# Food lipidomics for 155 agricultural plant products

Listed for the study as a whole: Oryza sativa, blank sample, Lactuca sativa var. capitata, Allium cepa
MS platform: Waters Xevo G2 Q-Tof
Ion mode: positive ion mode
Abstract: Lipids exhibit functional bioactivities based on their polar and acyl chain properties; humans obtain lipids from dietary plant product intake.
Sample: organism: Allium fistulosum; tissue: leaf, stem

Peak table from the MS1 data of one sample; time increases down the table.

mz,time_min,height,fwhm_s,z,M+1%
841.795,9.91,2.6e2,8,-,-
879.735,9.94,1.4e3,8,1,80
928.869,9.94,6.9e2,6,-,-
929.856,9.94,6.0e2,9,1,46
939.855,9.94,4.5e2,8,-,-
866.753,9.94,3.4e2,6,-,-
859.982,9.94,3.2e2,7,-,-
859.933,9.94,2.7e2,7,-,-
988.918,9.94,2.7e2,5,1,80
797.804,9.98,1.3e3,5,-,-
873.825,9.98,9.7e2,11,1,21
279.159,9.98,3.1e2,8,-,-
915.815,9.98,3.1e2,4,-,-
690.709,9.99,2.9e2,6,-,-
118.089,9.99,2.7e2,3,-,-
997.895,9.99,2.7e2,8,-,-
951.692,10.00,1.2e3,2,-,-
872.602,10.00,3.6e2,5,-,-
835.813,10.01,1.4e3,3,-,-
996.906,10.02,5.1e2,7,-,-
912.857,10.04,9.4e2,2,-,-
900.829,10.04,8.9e2,2,-,-
207.150,10.04,4.4e2,2,-,-
860.818,10.04,1.3e3,2,-,-
170.126,10.04,7.7e2,3,-,-
241.204,10.04,4.4e2,4,-,-
1027.937,10.04,3.6e2,1,-,-
797.791,10.05,7.0e2,2,-,-
951.892,10.05,3.4e2,1,-,-
1150.889,10.06,7.8e2,2,-,-
871.591,10.06,6.3e2,3,-,-
1010.900,10.06,3.8e2,5,-,-
884.847,10.06,3.1e2,3,-,-
716.729,10.06,5.2e2,3,-,-
714.517,10.06,4.0e2,3,-,-
536.433,10.06,3.5e2,12,-,-
129.098,10.06,3.3e2,4,-,-
167.034,10.06,6.9e2,3,-,-
392.275,10.06,6.1e2,2,-,-
1147.874,10.06,5.8e2,3,1,92
951.869,10.06,5.1e2,2,-,-
953.876,10.06,3.3e2,2,-,-
958.855,10.06,2.9e2,3,-,-
427.380,10.06,2.9e2,5,-,-
1000.726,10.06,2.7e2,2,-,-
951.857,10.07,5.2e2,2,-,-
712.470,10.07,4.2e2,3,-,-
1025.921,10.07,8.7e2,3,1,79
712.499,10.07,3.5e2,3,-,-
170.130,10.08,1.3e3,7,-,-
960.894,10.08,3.8e2,2,-,-
1061.012,10.08,7.7e2,5,-,-
796.771,10.08,3.9e2,2,-,-
999.914,10.08,3.4e2,2,-,-
834.840,10.09,1.5e3,2,-,-
190.958,10.09,8.7e2,28,-,-
885.826,10.09,5.0e2,5,-,-
1148.872,10.09,4.8e2,3,1,113
976.942,10.09,4.0e2,2,-,-
118.086,10.09,3.8e2,8,-,-
1149.895,10.09,3.8e2,2,-,-
952.878,10.10,4.3e2,1,-,-
536.422,10.10,3.8e2,1,-,-
1002.711,10.10,2.8e2,3,-,-
894.532,10.10,2.6e2,3,-,-
241.204,10.10,4.3e2,4,-,-
884.828,10.10,6.7e2,5,-,-
872.572,10.10,5.3e2,10,-,-
172.097,10.10,3.8e2,2,-,-
925.854,10.10,3.3e2,2,-,-
782.554,10.11,6.8e2,2,-,-
688.487,10.11,6.7e2,5,-,-
207.162,10.11,4.6e2,2,-,-
951.846,10.12,5.2e2,1,-,-
829.841,10.12,3.7e2,5,1,57
171.149,10.12,3.7e2,4,-,-
716.523,10.12,3.3e2,3,-,-
977.936,10.12,3.1e2,5,-,-
279.168,10.12,2.7e2,1,-,-
894.540,10.12,2.6e2,2,-,-
149.931,10.12,1.1e3,6,-,-
847.859,10.12,5.2e2,2,-,-
946.871,10.13,8.0e2,4,1,68
860.829,10.13,7.4e2,3,1,54
714.501,10.13,7.2e2,3,1,29
936.888,10.13,7.0e2,3,-,-
887.851,10.13,3.5e2,2,-,-
1321.252,10.13,4.8e2,2,-,-
858.819,10.13,4.2e2,3,-,-
908.863,10.13,3.8e2,3,-,-
691.514,10.13,3.0e2,4,-,-
910.854,10.14,9.4e2,3,-,-
913.850,10.14,3.1e2,3,-,-
1058.993,10.14,9.4e2,2,-,-
171.152,10.14,4.2e2,3,-,-
759.568,10.14,3.0e2,2,-,-
846.870,10.15,8.3e2,3,-,-
984.883,10.15,6.1e2,2,-,-
190.954,10.15,4.9e2,2,-,-
908.526,10.15,3.1e2,2,3,129
977.892,10.15,7.6e2,2,-,-
899.871,10.15,5.2e2,2,-,-
130.048,10.15,3.3e2,1,-,-
829.827,10.15,3.3e2,5,-,-
936.874,10.16,9.7e2,2,1,77
874.832,10.16,4.1e2,2,-,-
338.337,10.16,3.7e2,3,-,-
199.170,10.16,3.1e2,2,-,-
872.565,10.16,2.9e2,2,-,-
147.928,10.16,7.7e2,2,-,-
939.880,10.16,3.0e2,4,-,-
712.505,10.16,2.7e2,3,-,-
979.713,10.16,3.3e2,3,-,-
1018.925,10.16,2.8e2,2,-,-
125.106,10.16,2.6e2,2,-,-
758.570,10.17,3.2e2,3,-,-
948.883,10.17,3.0e2,2,-,-
908.879,10.17,3.6e2,4,-,-
872.813,10.18,8.9e2,2,-,-
893.537,10.18,4.4e2,4,-,-
914.867,10.18,3.9e2,6,-,-
952.862,10.18,7.3e2,3,-,-
695.456,10.18,4.3e2,2,-,-
167.034,10.18,3.9e2,4,-,-
1017.915,10.18,3.7e2,1,-,-
909.861,10.18,3.0e2,4,-,-
873.826,10.19,9.7e2,3,1,28
928.863,10.19,6.7e2,2,-,-
688.473,10.19,4.3e2,4,-,-
712.490,10.19,3.6e2,4,-,-
1067.776,10.19,3.4e2,2,-,-
977.707,10.19,7.4e2,3,-,-
889.831,10.19,3.6e2,3,-,-
241.202,10.19,3.5e2,3,-,-
877.860,10.19,2.8e2,3,-,-
758.556,10.19,2.8e2,3,-,-
899.842,10.20,8.9e2,3,1,45
898.845,10.20,7.4e2,3,-,-
913.850,10.20,4.0e2,2,-,-
860.793,10.20,3.7e2,1,-,-
976.882,10.20,1.3e3,4,-,-
893.561,10.20,3.9e2,2,-,-
993.886,10.20,3.1e2,2,-,-
690.506,10.20,6.6e2,4,-,-
118.088,10.20,5.4e2,5,-,-
613.574,10.20,4.6e2,3,1,32
279.163,10.20,3.1e2,2,-,-
631.600,10.20,3.0e2,3,-,-
199.172,10.20,3.0e2,1,-,-
991.865,10.21,1.1e3,5,-,-
613.566,10.21,5.4e2,2,1,27
993.866,10.21,5.1e2,4,-,-
1039.715,10.21,4.9e2,2,-,-
978.697,10.21,4.8e2,3,-,-
413.264,10.21,3.8e2,2,-,-
689.501,10.21,3.5e2,3,-,-
872.595,10.21,3.4e2,3,-,-
392.299,10.21,2.9e2,2,-,-
188.959,10.21,1.2e3,3,-,-
912.866,10.21,8.8e2,2,-,-
936.876,10.21,5.6e2,2,-,-
952.812,10.21,5.2e2,3,-,-
992.891,10.21,4.6e2,2,-,-
846.847,10.21,4.0e2,2,-,-
1010.912,10.21,3.2e2,3,-,-
927.858,10.22,8.4e2,2,1,55
392.287,10.22,6.3e2,5,-,-
111.093,10.22,3.8e2,3,-,-
1042.694,10.22,3.1e2,2,-,-
992.843,10.22,8.7e2,2,1,28
912.849,10.22,7.2e2,4,-,-
872.834,10.22,6.7e2,2,-,-
953.854,10.22,3.1e2,4,-,-
1322.254,10.22,2.9e2,2,-,-
978.869,10.22,2.7e2,2,-,-
975.714,10.23,7.0e2,5,-,-
690.521,10.23,4.7e2,2,-,-
1011.886,10.23,3.1e2,3,-,-
139.124,10.23,2.9e2,2,-,-
978.885,10.23,4.8e2,2,-,-
975.691,10.23,4.4e2,3,-,-
913.878,10.24,3.4e2,3,-,-
873.574,10.24,3.2e2,2,-,-
1011.910,10.24,6.4e2,2,-,-
1039.698,10.24,3.6e2,4,-,-
279.164,10.24,3.3e2,2,-,-
766.651,10.24,3.2e2,2,-,-
898.833,10.25,5.3e2,3,-,-
207.167,10.25,3.7e2,1,-,-
998.927,10.25,3.2e2,2,-,-
871.572,10.25,9.5e2,9,-,-
992.874,10.25,6.7e2,1,-,-
893.539,10.25,3.5e2,3,1,78
714.492,10.25,3.1e2,2,-,-
619.607,10.26,3.7e2,2,-,-
913.862,10.26,3.5e2,4,-,-
1010.890,10.26,5.8e2,2,-,-
712.502,10.26,4.0e2,2,-,-
712.491,10.26,3.2e2,2,-,-
871.602,10.27,4.0e2,1,-,-
